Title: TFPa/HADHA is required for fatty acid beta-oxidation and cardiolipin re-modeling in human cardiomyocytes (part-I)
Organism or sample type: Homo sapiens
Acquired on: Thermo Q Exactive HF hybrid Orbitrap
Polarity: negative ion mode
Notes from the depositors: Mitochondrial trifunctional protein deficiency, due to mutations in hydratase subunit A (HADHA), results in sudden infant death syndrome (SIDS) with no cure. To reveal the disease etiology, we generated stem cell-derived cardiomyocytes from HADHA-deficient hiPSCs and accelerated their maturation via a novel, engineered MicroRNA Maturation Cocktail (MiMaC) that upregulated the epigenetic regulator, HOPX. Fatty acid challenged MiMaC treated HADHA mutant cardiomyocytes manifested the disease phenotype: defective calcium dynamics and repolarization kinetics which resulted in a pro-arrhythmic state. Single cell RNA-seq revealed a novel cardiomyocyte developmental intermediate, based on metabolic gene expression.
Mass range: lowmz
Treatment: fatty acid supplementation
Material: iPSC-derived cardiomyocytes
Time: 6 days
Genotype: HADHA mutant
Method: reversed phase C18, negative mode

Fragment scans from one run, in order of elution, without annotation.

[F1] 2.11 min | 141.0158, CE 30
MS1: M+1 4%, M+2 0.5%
141.020=999, 114.009=572, 107.874=511, 78.968=395.

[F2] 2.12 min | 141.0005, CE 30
114.008=999, 95.988=898.

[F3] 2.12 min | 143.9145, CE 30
143.914=77, 109.906=43, 99.925=999, 98.942=44.

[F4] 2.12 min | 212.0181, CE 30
156.011=186, 148.112=999, 146.096=450, 141.000=310, 136.043=221, 92.049=333.

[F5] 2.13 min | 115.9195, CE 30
115.919=999, 99.925=130, 89.046=82, 89.013=818.

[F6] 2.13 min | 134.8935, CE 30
134.893=999, 99.925=16.

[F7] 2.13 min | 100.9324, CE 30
100.932=999, 99.925=646.

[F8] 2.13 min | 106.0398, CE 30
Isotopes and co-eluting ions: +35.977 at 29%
106.040=999, 101.840=27, 92.814=29, 87.856=38, 77.639=28.

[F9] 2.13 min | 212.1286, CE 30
156.011=216, 148.112=999, 146.096=459, 141.001=344, 136.043=220, 134.027=61, 92.049=303.

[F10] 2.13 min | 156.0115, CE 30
156.012=999, 129.044=21, 92.049=407, 79.980=14, 78.972=19.

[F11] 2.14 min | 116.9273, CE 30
116.927=999, 99.925=227, 90.009=7.

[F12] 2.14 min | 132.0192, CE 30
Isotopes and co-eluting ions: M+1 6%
91.029=418, 77.013=999.

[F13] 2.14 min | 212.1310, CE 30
156.011=196, 148.112=999, 146.096=463, 141.000=307, 136.043=203, 92.049=311.

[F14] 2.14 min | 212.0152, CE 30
156.011=181, 148.112=999, 146.097=458, 141.000=296, 136.043=207, 92.049=299.

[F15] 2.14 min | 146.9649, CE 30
140.649=917, 118.531=999.

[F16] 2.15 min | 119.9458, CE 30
112.671=999, 108.312=990, 98.478=973, 87.730=961, 84.624=789, 78.803=957, 70.490=944.

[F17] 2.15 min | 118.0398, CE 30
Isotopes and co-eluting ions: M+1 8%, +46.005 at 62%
118.040=999, 100.925=364, 91.029=431.

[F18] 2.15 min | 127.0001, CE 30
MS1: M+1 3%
114.424=826, 96.106=999, 83.959=983.

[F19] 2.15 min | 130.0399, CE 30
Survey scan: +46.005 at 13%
130.040=999, 92.861=98, 89.013=220, 83.009=90.

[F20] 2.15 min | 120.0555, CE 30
120.056=999, 107.800=56, 73.952=60.

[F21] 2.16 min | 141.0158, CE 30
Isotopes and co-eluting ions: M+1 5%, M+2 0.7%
120.693=875, 114.008=999, 106.273=866.

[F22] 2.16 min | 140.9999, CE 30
114.008=999, 77.570=707.

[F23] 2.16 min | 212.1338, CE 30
156.012=196, 148.112=999, 146.097=399, 141.000=271, 136.043=215, 92.049=273.

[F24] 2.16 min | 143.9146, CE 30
143.914=63, 99.924=999.

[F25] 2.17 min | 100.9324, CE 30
100.966=11, 100.932=999, 99.925=733.

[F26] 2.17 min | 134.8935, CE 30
134.894=999, 111.293=12, 102.785=15, 83.578=13.

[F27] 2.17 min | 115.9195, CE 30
115.920=999, 99.925=156, 89.013=537.

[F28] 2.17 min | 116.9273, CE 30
116.927=999, 99.925=209, 90.009=10.

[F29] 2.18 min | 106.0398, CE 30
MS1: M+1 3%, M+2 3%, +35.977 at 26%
106.040=999, 74.195=27.

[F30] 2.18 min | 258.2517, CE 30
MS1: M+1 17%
258.252=999.

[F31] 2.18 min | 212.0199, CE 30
156.012=203, 148.112=999, 146.096=425, 141.001=312, 136.043=246, 134.027=59, 92.049=272.

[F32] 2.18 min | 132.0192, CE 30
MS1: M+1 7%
91.029=707, 77.013=999, 71.824=469.

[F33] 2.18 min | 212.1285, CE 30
156.012=210, 148.112=999, 146.096=479, 141.000=324, 136.043=204, 134.027=52, 92.049=276.

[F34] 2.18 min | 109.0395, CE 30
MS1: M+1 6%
109.039=999, 104.737=125, 84.968=119, 82.029=185.

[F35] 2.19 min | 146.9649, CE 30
124.109=920, 114.016=999, 90.313=948, 81.222=944.

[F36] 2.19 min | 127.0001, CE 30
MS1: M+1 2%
108.977=963, 88.856=999.

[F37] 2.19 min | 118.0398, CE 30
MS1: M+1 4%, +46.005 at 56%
118.040=999, 100.925=499, 91.029=629.

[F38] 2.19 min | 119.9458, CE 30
116.536=999, 100.844=879, 90.297=937, 86.131=901.

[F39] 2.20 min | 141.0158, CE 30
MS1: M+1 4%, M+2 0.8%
141.019=999, 114.009=599, 101.024=425.

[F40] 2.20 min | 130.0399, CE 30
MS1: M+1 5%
130.040=999, 121.768=134, 101.201=119, 100.925=144, 89.013=181.

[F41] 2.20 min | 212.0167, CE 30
212.014=69, 156.011=196, 148.112=999, 146.096=418, 141.000=310, 136.043=213, 92.049=295.

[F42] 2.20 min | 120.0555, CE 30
120.056=999, 92.080=50.

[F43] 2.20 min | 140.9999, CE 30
111.503=950, 91.343=999.

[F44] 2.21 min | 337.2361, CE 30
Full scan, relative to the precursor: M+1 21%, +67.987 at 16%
337.236=201, 255.233=999.

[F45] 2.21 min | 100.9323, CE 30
100.967=27, 100.932=999, 99.925=688.

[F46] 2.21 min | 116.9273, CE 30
116.927=999, 99.925=225, 90.008=15.

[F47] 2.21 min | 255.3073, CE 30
255.297=11, 255.283=6, 255.233=999, 255.183=6.

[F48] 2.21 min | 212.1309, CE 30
156.012=162, 148.112=999, 146.096=402, 141.000=270, 136.043=216, 92.049=235.

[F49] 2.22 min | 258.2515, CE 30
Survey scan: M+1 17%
258.318=8, 258.252=999, 258.201=6.

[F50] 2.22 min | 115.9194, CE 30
115.919=999, 99.924=244, 89.013=400, 78.114=66.

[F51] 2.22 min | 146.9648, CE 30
134.592=826, 122.721=999, 107.065=797, 71.556=820.

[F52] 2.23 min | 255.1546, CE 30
215.240=999.

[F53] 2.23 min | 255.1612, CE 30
255.298=9, 255.283=6, 255.233=999, 255.182=7.

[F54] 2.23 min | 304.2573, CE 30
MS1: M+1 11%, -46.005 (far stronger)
258.252=999, 218.779=177, 165.155=61, 126.103=55.

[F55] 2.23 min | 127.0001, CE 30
116.501=906, 74.808=980, 70.758=999.

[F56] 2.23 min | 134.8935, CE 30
134.894=999, 91.005=19, 79.045=15.

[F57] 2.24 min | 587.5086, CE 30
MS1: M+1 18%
255.233=999.

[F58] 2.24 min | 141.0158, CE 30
141.020=999, 114.008=464, 99.005=281, 79.868=250.

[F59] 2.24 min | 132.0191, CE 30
113.513=681, 91.029=999, 77.013=733.

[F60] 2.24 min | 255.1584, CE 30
255.316=7, 255.233=999, 255.168=11.

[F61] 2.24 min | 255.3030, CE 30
255.298=10, 255.283=5, 255.233=999.

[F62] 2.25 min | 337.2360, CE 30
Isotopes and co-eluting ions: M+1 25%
337.236=219, 255.233=999.

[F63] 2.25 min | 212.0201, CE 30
156.012=207, 148.112=999, 146.097=482, 141.001=316, 136.043=224, 134.027=70, 92.049=305.

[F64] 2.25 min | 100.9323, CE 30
100.932=999, 71.884=6.

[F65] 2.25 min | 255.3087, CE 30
255.296=11, 255.284=7, 255.233=999, 255.168=6, 255.152=6.

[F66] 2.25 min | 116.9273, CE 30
116.927=999, 99.925=225, 90.009=16.

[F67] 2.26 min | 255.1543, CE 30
255.295=6, 255.233=999, 255.168=8.

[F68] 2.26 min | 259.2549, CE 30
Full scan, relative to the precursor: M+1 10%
259.255=999, 213.069=21.

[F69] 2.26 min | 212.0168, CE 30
212.015=54, 156.012=198, 148.112=999, 146.096=496, 141.000=316, 136.042=238, 134.027=58, 92.049=301.

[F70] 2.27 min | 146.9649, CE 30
121.454=876, 110.120=999, 105.599=888.

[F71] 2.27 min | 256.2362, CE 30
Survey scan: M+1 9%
256.298=5, 256.286=6, 256.236=999, 256.170=9.

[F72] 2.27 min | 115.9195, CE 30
115.920=999, 103.108=82, 99.924=277, 89.013=684.

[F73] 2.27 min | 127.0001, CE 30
102.637=983, 79.370=999.

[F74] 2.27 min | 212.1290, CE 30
156.011=220, 148.112=999, 146.096=412, 141.000=297, 136.043=211, 134.027=64, 92.049=283.
